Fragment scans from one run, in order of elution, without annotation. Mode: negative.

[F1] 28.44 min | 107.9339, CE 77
strong (>30%): 107.934
medium (5-30%): 99.925
weak (<5%): 50.283 51.684 52.461 69.447

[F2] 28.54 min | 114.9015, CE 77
strong (>30%): 114.902
weak (<5%): 62.045 79.070 87.869 92.070

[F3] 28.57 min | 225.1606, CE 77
strong (>30%): 123.902 125.900
medium (5-30%): 83.050 127.897
weak (<5%): 81.034 92.067 225.160

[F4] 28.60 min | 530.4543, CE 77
strong (>30%): 132.868 134.865
medium (5-30%): 92.064 92.070 136.863 232.764
weak (<5%): 234.760 323.240 348.079

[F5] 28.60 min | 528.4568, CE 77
strong (>30%): 132.868 134.865
medium (5-30%): 92.065 92.071 136.862 232.762 234.759
weak (<5%): 66.915

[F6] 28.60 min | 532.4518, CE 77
strong (>30%): 132.868 134.865 136.863
medium (5-30%): 92.064 92.070 232.763 234.762 341.043
weak (<5%): 122.907

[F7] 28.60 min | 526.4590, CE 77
strong (>30%): 132.868 134.865
medium (5-30%): 69.978 92.065 471.685 499.764
weak (<5%): 195.876

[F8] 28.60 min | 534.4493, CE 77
strong (>30%): 82.954 134.865
medium (5-30%): 66.959 132.867 136.863
weak (<5%): 123.854 138.860 150.961 175.891 221.192 261.291 370.885 403.875 445.181 485.699 522.170

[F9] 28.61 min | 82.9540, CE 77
strong (>30%): 82.954
medium (5-30%): 66.959

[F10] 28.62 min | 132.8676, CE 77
strong (>30%): 132.868
weak (<5%): 132.888

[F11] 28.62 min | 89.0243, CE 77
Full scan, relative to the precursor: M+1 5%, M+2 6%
strong (>30%): 89.024
weak (<5%): 71.014 87.009

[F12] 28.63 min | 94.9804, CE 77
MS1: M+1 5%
strong (>30%): 76.970 94.980
medium (5-30%): 58.972 75.962 77.969
weak (<5%): 59.967

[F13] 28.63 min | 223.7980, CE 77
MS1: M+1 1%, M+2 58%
strong (>30%): 123.902 125.900
medium (5-30%): 83.050 223.798
weak (<5%): 92.069 124.905 134.866

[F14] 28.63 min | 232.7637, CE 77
strong (>30%): 132.868 134.865
weak (<5%): 84.951 96.918 123.902

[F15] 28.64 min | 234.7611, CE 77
strong (>30%): 134.865 136.862
medium (5-30%): 132.867
weak (<5%): 125.900 220.146 234.762

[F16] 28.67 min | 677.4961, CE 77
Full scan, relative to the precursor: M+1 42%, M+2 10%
strong (>30%): 58.894 63.987 81.034 83.050 114.909 123.161 225.161 263.121

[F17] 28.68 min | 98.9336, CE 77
strong (>30%): 98.934
medium (5-30%): 80.923
weak (<5%): 60.993 81.931 91.939 96.918

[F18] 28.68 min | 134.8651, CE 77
strong (>30%): 134.865
weak (<5%): 109.942

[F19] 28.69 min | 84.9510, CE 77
strong (>30%): 68.956 84.951
weak (<5%): 52.961

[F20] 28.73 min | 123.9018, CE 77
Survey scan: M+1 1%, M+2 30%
strong (>30%): 123.902
weak (<5%): 99.135 117.693

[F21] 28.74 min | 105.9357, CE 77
strong (>30%): 105.936
weak (<5%): 55.063 55.902 102.019

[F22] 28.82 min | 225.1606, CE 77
strong (>30%): 123.902 125.900
medium (5-30%): 127.897
weak (<5%): 81.035 83.050 134.865

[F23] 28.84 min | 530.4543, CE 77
strong (>30%): 132.868 134.865
medium (5-30%): 92.069 136.862
weak (<5%): 82.940 91.029 108.027 194.127

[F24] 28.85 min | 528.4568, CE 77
strong (>30%): 132.868 134.865
medium (5-30%): 92.064 92.070 136.862
weak (<5%): 68.007 369.879

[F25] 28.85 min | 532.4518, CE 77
strong (>30%): 92.068 132.867 134.865 136.863
medium (5-30%): 54.052 56.955 227.170 230.156 234.762 316.145 514.955

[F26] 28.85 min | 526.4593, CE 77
strong (>30%): 132.868 134.865
medium (5-30%): 59.252 64.821 102.450 122.509 142.088 203.340

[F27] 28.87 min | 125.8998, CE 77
strong (>30%): 125.900
weak (<5%): 91.021

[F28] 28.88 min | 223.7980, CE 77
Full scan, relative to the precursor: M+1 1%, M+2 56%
strong (>30%): 123.902 125.900
medium (5-30%): 83.050 223.798
weak (<5%): 81.034 92.069 134.865

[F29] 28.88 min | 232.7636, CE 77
strong (>30%): 132.868 134.865
medium (5-30%): 96.918
weak (<5%): 61.988 84.951 94.920 123.902 125.900 232.763

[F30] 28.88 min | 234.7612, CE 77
strong (>30%): 134.865 136.863
medium (5-30%): 132.868
weak (<5%): 125.899 220.146

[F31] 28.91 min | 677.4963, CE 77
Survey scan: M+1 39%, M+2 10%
strong (>30%): 81.034 83.050 152.873 330.391 451.329

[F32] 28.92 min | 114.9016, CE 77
strong (>30%): 114.901
weak (<5%): 60.975 82.998 86.053 92.065 97.899

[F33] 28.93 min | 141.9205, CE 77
strong (>30%): 61.988
weak (<5%): 97.926

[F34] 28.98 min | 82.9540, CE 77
strong (>30%): 82.954
medium (5-30%): 66.959

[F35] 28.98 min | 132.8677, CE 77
strong (>30%): 132.868

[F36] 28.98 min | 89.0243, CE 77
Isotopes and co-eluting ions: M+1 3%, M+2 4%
strong (>30%): 89.024
weak (<5%): 52.538 63.378 71.014 75.744

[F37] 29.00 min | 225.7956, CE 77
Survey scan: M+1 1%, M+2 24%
strong (>30%): 125.900
medium (5-30%): 83.050 123.902 127.897 225.795
weak (<5%): 81.034 92.067 124.905 134.865

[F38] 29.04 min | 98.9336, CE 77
strong (>30%): 98.934
medium (5-30%): 80.923
weak (<5%): 91.939 92.066 96.918

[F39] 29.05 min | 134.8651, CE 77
strong (>30%): 134.865
weak (<5%): 134.886

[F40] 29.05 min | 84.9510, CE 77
strong (>30%): 68.956 84.951
weak (<5%): 52.961

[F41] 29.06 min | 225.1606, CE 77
strong (>30%): 123.902 125.900
medium (5-30%): 127.897
weak (<5%): 83.050 134.865

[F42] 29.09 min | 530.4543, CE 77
strong (>30%): 132.868 134.865 136.862
medium (5-30%): 92.067 232.763 234.761
weak (<5%): 114.950 154.820 319.851 398.162 445.749

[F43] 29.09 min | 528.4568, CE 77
strong (>30%): 132.868 134.865
medium (5-30%): 92.067 136.863 230.767 232.763
weak (<5%): 61.894 174.095 201.122 277.787 458.234

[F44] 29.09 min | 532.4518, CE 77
strong (>30%): 132.868 134.865 136.862
medium (5-30%): 74.895 92.066 155.955 234.762 409.090

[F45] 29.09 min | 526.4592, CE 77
strong (>30%): 132.868 134.865
medium (5-30%): 70.905 92.067 230.765
weak (<5%): 146.839 206.141

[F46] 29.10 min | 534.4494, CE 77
strong (>30%): 82.954 134.865 136.862
medium (5-30%): 65.067 66.959 69.036 101.911 132.867 211.010 261.950
weak (<5%): 80.030

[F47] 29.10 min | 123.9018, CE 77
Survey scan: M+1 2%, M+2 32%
strong (>30%): 123.902
weak (<5%): 76.999

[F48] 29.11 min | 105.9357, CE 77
strong (>30%): 105.936
weak (<5%): 59.281 63.431 65.649 65.721 81.004 92.070 93.184 99.200

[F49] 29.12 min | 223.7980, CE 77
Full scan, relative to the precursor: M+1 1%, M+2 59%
strong (>30%): 123.902 125.900
medium (5-30%): 223.799
weak (<5%): 83.050 92.065 124.905 132.867 134.865

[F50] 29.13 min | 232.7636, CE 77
strong (>30%): 132.868 134.865
weak (<5%): 96.918 123.902

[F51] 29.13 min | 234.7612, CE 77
strong (>30%): 134.865 136.863
medium (5-30%): 132.868
weak (<5%): 220.146

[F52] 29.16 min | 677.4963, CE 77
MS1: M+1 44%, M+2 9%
strong (>30%): 51.908 55.958 83.050 103.872 272.281

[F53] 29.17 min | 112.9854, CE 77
strong (>30%): 68.996
weak (<5%): 87.605 92.067 112.985

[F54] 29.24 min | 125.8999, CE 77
strong (>30%): 125.900
weak (<5%): 59.936

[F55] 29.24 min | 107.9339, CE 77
strong (>30%): 107.934
weak (<5%): 92.067 96.104 99.925

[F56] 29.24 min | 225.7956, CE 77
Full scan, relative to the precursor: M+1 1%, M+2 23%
strong (>30%): 125.900
medium (5-30%): 83.050 123.902 127.897
weak (<5%): 81.034 92.067 225.795

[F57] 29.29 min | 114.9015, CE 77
strong (>30%): 114.902
weak (<5%): 80.974 97.931

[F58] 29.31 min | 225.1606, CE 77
strong (>30%): 123.902 125.899
medium (5-30%): 127.897
weak (<5%): 83.050 134.865

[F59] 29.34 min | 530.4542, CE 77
strong (>30%): 132.868 134.865
medium (5-30%): 92.070 136.863 232.761
weak (<5%): 142.066 234.760

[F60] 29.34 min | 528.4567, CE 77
strong (>30%): 132.868 134.865
medium (5-30%): 92.067 136.863 232.763
weak (<5%): 52.903 92.063 108.929 199.766 230.768 450.843

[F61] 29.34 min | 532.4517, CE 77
strong (>30%): 132.868 134.865 136.862
medium (5-30%): 92.066 234.761
weak (<5%): 197.050 232.763 244.758 425.359 490.306

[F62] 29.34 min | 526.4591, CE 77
strong (>30%): 132.868 134.865
medium (5-30%): 92.065
weak (<5%): 92.071 230.767 232.763 265.932 298.274 331.320 347.205 420.977 459.062 459.244 493.248

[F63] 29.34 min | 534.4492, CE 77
strong (>30%): 82.954 134.865 136.863
medium (5-30%): 66.959 132.868 138.860
weak (<5%): 81.892 95.001 158.180

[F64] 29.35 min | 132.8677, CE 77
strong (>30%): 132.868

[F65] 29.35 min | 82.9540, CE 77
strong (>30%): 82.954
medium (5-30%): 66.959

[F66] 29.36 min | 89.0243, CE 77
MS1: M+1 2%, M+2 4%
strong (>30%): 89.024
weak (<5%): 71.014 87.008

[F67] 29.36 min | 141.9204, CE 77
strong (>30%): 61.988
weak (<5%): 95.928 141.920

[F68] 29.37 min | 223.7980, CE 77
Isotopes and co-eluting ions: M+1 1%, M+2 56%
strong (>30%): 123.902 125.899
medium (5-30%): 223.798
weak (<5%): 83.050 92.067 134.865

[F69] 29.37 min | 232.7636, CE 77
strong (>30%): 132.868 134.865
weak (<5%): 96.918

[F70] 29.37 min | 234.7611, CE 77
strong (>30%): 134.865 136.863
medium (5-30%): 132.868

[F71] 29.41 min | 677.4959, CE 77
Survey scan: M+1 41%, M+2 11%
strong (>30%): 81.034 83.050 451.328 497.499 555.763
medium (5-30%): 71.934 341.198 535.701

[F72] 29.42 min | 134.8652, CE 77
strong (>30%): 134.865

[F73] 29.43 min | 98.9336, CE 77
strong (>30%): 98.934
medium (5-30%): 80.923
weak (<5%): 60.993 91.939 92.067 96.918

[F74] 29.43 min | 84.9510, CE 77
strong (>30%): 68.956 84.951
weak (<5%): 52.961

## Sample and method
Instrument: Thermo Q Exactive Orbitrap
Preparation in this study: Cells quenched with liquid nitrogen, extracted with ice-cold methanol by freeze/thaw cycles, dried and resuspended. ZIC-pHILIC HILIC on Dionex 3000 with Q Exactive Orbitrap, positive/negative polarity switching, full scan.
Run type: pooled QC
Method: MS/MS negative mode
This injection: chromatography: HILIC; SeQuant ZIC-pHILIC (150 x 4.2 mm, 5 um); material: Cultured cells
Data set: Chemoresistant Cancer Cell Lines are Characterized by Migratory, Amino Acid Metabolism, Protein Catabolism and IFN1 Signalling Perturbations
